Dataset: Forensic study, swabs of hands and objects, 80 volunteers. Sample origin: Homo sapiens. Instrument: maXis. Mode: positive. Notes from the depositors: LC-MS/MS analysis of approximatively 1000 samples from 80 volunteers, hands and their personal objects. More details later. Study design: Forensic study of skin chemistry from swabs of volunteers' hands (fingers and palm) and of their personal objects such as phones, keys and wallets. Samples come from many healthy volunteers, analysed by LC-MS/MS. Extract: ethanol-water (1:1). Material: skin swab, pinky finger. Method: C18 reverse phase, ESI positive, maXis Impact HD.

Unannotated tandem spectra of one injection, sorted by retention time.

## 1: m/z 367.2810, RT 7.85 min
ABUNDANT, >20%: [97.102 120.994 151.937 173.012 220.900 225.202 229.078 267.997 278.877 307.093 307.170 307.292 340.235 365.142 367.281]
LESS ABUNDANT, 5-20%: [333.660 365.181]

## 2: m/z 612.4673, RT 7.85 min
ABUNDANT, >20%: [133.097 135.081 221.095 221.198 243.134 283.279 289.073 306.272 311.242 322.945 325.282 326.153 327.286 331.051 346.934 351.168 368.234 369.338 441.234 447.339 498.753 520.753 548.183 555.861 609.966 610.427 610.520 612.472]

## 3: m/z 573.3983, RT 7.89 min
ABUNDANT, >20%: [113.132 135.003 153.004 173.070 176.874 182.943 203.108 224.876 254.865 269.003 277.216 311.288 321.072 332.100 345.868 389.306 395.368 411.927 452.479 461.376 478.836 528.010 528.478 535.481 536.958 551.011 566.901 570.553]

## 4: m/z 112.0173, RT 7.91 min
ABUNDANT, >20%: [99.338 99.513 100.513 101.507 102.696 108.518 109.022 109.512]

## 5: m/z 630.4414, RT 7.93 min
ABUNDANT, >20%: [148.925 156.051 161.138 186.119 197.932 215.148 224.159 227.088 239.090 244.158 288.037 291.207 295.244 301.210 307.296 308.290 321.327 322.333 323.338 337.089 357.729 360.245 373.775 442.864 536.475 627.230 628.605 628.680]

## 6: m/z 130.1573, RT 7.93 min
ABUNDANT, >20%: [97.008 99.017 110.998 111.023 120.028 130.159]
LESS ABUNDANT, 5-20%: [82.062 99.921 116.968 117.133 126.957]

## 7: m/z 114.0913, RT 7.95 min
ABUNDANT, >20%: [113.092 114.022 114.092 114.113]

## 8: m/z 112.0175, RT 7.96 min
ABUNDANT, >20%: [83.932 86.940 87.999 97.012 97.952 98.009 100.019 101.007 109.017]
LESS ABUNDANT, 5-20%: [88.923 101.115]

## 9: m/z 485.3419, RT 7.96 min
ABUNDANT, >20%: [169.089 186.010 189.992 201.122 213.020 235.233 236.151 276.824 283.912 303.824 313.308 338.126 343.223 387.308 391.356 392.261 432.141 433.775 439.344 439.482 440.791 466.386 480.865 482.266 483.288 483.388 483.436 483.480]

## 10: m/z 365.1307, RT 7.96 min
ABUNDANT, >20%: [117.088 137.103 151.097 175.129 188.144 209.041 282.019 299.130 333.780 336.885 343.005 363.220 365.136]
LESS ABUNDANT, 5-20%: [216.990 347.186 347.312 349.204 363.167]
LOW ABUNDANCE, <5%: [160.876]

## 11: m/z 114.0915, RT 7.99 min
ABUNDANT, >20%: [102.874 114.091]

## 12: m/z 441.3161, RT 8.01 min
ABUNDANT, >20%: [143.117 178.786 203.046 213.151 295.093 315.154 342.795 362.917 375.756 383.230 389.439 423.268 441.317]
LESS ABUNDANT, 5-20%: [125.029 125.127 149.124 165.108 219.979 241.086 260.095 283.138 341.953 345.990 368.833 390.200 407.296 422.206 439.311]

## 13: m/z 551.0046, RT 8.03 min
ABUNDANT, >20%: [87.053 111.113 117.961 119.958 121.958 140.049 188.106 191.943 204.994 210.899 237.179 245.925 247.934 248.927 283.219 357.867 472.506 482.890 508.465 528.045 528.994 537.007 537.472 537.503 538.521 541.949 549.412 549.448]

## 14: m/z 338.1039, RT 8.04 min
ABUNDANT, >20%: [135.083 135.125 184.104 193.029 200.888 212.203 233.896 273.837 296.992 317.300 319.286 319.997 321.317 338.106]

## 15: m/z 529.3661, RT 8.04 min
ABUNDANT, >20%: [191.035 197.923 219.207 221.139 237.988 249.219 257.914 265.095 275.177 277.206 308.963 340.297 366.828 379.229 384.714 385.272 416.852 418.335 472.718 481.144 487.365 490.239 495.433 495.464 513.367]
LESS ABUNDANT, 5-20%: [88.863 136.840]

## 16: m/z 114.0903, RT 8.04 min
ABUNDANT, >20%: [114.090]
LESS ABUNDANT, 5-20%: [96.076]

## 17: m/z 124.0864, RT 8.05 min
ABUNDANT, >20%: [124.085]
LESS ABUNDANT, 5-20%: [78.014 80.908 112.927 120.968]

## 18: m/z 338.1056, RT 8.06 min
ABUNDANT, >20%: [111.082 135.113 153.100 167.063 169.190 180.088 286.211 298.865 314.907 321.314 333.917 335.995 336.334 338.110]
LESS ABUNDANT, 5-20%: [203.057 289.692]

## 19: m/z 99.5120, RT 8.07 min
ABUNDANT, >20%: [88.007 89.889 97.011]

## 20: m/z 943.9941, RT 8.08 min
ABUNDANT, >20%: [117.086 167.063 175.110 207.108 310.818 369.796 371.158 386.244 431.095 440.674 462.773 509.971 535.480 547.656 566.271 591.146 621.552 653.476 675.422 679.427 689.407 762.044 776.738 880.642 940.951 941.134 943.991]
LESS ABUNDANT, 5-20%: [680.547]

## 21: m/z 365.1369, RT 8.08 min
ABUNDANT, >20%: [89.056 95.077 99.118 119.088 129.089 149.017 154.100 168.041 179.110 233.152 237.026 243.065 245.018 247.135 261.984 262.860 301.182 305.104 323.255 325.084 363.280 365.134]
LESS ABUNDANT, 5-20%: [347.311 350.174 361.778]

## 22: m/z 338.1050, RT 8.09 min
ABUNDANT, >20%: [105.071 109.107 130.062 132.133 132.980 158.955 199.906 209.205 221.115 241.256 249.975 254.297 277.967 296.115 297.060 298.295 311.158 333.721 338.105]
LESS ABUNDANT, 5-20%: [133.078 214.098 270.148 289.259 299.838 334.113]

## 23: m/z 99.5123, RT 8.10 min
ABUNDANT, >20%: [74.936 87.007 92.947 97.005 97.025]

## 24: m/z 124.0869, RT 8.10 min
ABUNDANT, >20%: [124.087]
LESS ABUNDANT, 5-20%: [98.068]

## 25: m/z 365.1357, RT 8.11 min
ABUNDANT, >20%: [95.087 97.098 196.943 204.763 243.078 271.883 273.833 309.127 316.312 319.158 322.880 323.194 343.160 363.151 363.216 363.276 365.131]
LESS ABUNDANT, 5-20%: [184.881 283.118 350.959]
LOW ABUNDANCE, <5%: [280.309]

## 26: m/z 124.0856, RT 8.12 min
ABUNDANT, >20%: [123.963 124.086]
LESS ABUNDANT, 5-20%: [124.036]
LOW ABUNDANCE, <5%: [124.150]

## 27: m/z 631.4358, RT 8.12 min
ABUNDANT, >20%: [628.616 631.442]
LESS ABUNDANT, 5-20%: [82.941 137.106 184.884 207.014 219.098 229.903 241.046 283.255 284.129 300.286 307.312 310.310 312.889 321.310 322.327 326.997 348.780 349.248 409.976 436.723 549.216 597.301 617.796 628.656 629.023 629.620]

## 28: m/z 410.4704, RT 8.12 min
ABUNDANT, >20%: [95.087 216.923 235.895 330.981 348.205 410.469]
LESS ABUNDANT, 5-20%: [195.064 200.004 203.072 204.087 239.154 250.173 284.810 293.211 295.175 297.029 329.136 340.983 344.856 347.804 351.331 371.307 404.301 406.671 408.320]

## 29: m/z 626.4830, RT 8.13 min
ABUNDANT, >20%: [115.118 125.142 168.038 175.102 200.066 263.847 299.295 306.146 306.320 309.281 321.326 326.882 348.216 365.341 366.854 373.110 381.198 388.181 413.377 470.809 550.036 564.763 582.733 610.461 623.585 624.365 624.743 626.480]

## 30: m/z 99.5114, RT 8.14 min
ABUNDANT, >20%: [89.002 98.006 99.510]

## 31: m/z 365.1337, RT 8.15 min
ABUNDANT, >20%: [125.035 149.024 151.143 179.094 184.886 207.217 223.977 265.079 293.187 319.271 324.002 325.719 339.154 348.858 353.690 363.132 363.269 365.128]
LESS ABUNDANT, 5-20%: [321.880 360.976]
LOW ABUNDANCE, <5%: [103.943]

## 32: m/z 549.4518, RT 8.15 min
ABUNDANT, >20%: [117.963 185.130 193.007 223.201 247.946 251.124 252.916 267.993 285.018 307.264 311.258 342.795 395.480 423.101 437.329 448.925 472.493 472.986 477.271 498.961 500.397 500.921 527.996 528.504 535.324 536.984 537.018 537.990]

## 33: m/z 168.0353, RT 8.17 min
ABUNDANT, >20%: [82.942 150.058 151.011 168.034]

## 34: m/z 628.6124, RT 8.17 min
ABUNDANT, >20%: [172.142 223.168 279.295 305.253 309.307 320.295 321.318 322.326 334.259 378.830 389.298 413.009 439.381 451.925 589.186 624.464 625.493 626.493 626.906 628.608]
LESS ABUNDANT, 5-20%: [283.252 308.300 319.304 334.924 383.293 505.318 563.729 581.462]

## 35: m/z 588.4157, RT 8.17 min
ABUNDANT, >20%: [95.087 137.050 151.012 164.124 184.895 258.895 285.807 291.115 312.295 317.980 322.919 326.160 330.273 337.129 378.327 380.286 382.756 417.899 471.064 474.288 546.141 562.644 566.304 572.737 585.467 586.460 586.509 588.418]

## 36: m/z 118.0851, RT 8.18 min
ABUNDANT, >20%: [101.115 118.085]

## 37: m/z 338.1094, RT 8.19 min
ABUNDANT, >20%: [85.097 118.969 129.098 151.003 290.891 304.296 304.812 319.286 333.871 338.109]
LESS ABUNDANT, 5-20%: [166.058 250.888 333.980]

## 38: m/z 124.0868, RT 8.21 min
ABUNDANT, >20%: [124.086]
LESS ABUNDANT, 5-20%: [105.953]

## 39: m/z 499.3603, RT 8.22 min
ABUNDANT, >20%: [95.087 203.055 268.257 499.358]
LESS ABUNDANT, 5-20%: [90.978 139.991 163.026 192.825 208.906 218.866 245.056 255.277 267.125 286.224 295.083 324.199 338.155 345.417 350.784 370.794 406.398 410.693 452.842 455.151 479.332 494.270 497.343 497.435]

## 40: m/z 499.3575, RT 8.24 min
ABUNDANT, >20%: [499.360]
LESS ABUNDANT, 5-20%: [80.947 89.062 94.055 125.131 140.061 167.122 169.004 202.033 223.201 226.217 233.021 263.073 272.254 300.279 311.242 315.189 324.081 373.283 381.050 389.306 406.783 462.333 468.242 475.397 481.232 496.431 497.427]

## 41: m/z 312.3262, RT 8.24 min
ABUNDANT, >20%: [88.074 101.055 133.970 169.124 183.209 199.111 209.104 212.107 229.988 237.206 271.107 271.238 295.199 310.306]

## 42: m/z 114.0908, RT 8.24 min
ABUNDANT, >20%: [114.091]

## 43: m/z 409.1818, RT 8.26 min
ABUNDANT, >20%: [98.970 116.051 149.122 172.114 173.120 174.110 204.085 219.034]
LESS ABUNDANT, 5-20%: [100.953 137.099 171.991 205.091 223.172 229.115 236.146 252.784 268.313 289.097 295.148 305.250 330.729 336.243 347.238 371.143 372.930 378.339 390.362 407.237]

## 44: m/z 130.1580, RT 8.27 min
ABUNDANT, >20%: [111.021 130.156]
LESS ABUNDANT, 5-20%: [88.004 93.078 115.962 126.964]

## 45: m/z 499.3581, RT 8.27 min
ABUNDANT, >20%: [107.073 116.060 172.106 187.058 341.223 371.852 378.250 379.682 453.757 499.359]
LESS ABUNDANT, 5-20%: [155.997 227.757 237.210 265.125 265.257 269.124 283.263 284.274 285.025 286.817 306.895 382.815 423.748 445.311 453.344 454.787 492.597 497.345]

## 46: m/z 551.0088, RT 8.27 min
ABUNDANT, >20%: [95.010 99.118 115.962 137.136 141.141 195.012 242.917 299.350 301.901 319.937 325.271 337.776 371.170 409.329 428.315 455.941 509.995 527.998 528.508 528.992 537.011 537.507 537.977 538.480 540.013 541.293 548.234 549.467]

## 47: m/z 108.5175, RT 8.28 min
ABUNDANT, >20%: [87.007 89.010 96.006 98.013]
LESS ABUNDANT, 5-20%: [87.033]
LOW ABUNDANCE, <5%: [92.095]

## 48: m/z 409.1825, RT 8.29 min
ABUNDANT, >20%: [109.101 116.054 172.114 173.117 184.063 185.119 204.083 219.057 242.288 282.945 305.194 407.335 409.188]
LESS ABUNDANT, 5-20%: [117.052 174.112 205.085 212.249 268.091 281.189 284.992 300.204 326.143 367.198 375.221 393.384 406.996]

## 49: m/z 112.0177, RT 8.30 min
ABUNDANT, >20%: [97.008 98.009 98.962 100.013 100.043 100.959 101.065 102.914 107.947 108.955 109.026 110.018]
LESS ABUNDANT, 5-20%: [109.935]

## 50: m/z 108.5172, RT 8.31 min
ABUNDANT, >20%: [86.012 98.008 106.092]

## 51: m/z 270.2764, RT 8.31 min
ABUNDANT, >20%: [128.036 184.892 270.278]
LESS ABUNDANT, 5-20%: [101.067 126.129 133.981 190.900 203.023 203.843 204.104 205.988 211.856 216.180 231.135 242.969 252.133 253.264]
LOW ABUNDANCE, <5%: [151.112 268.114]
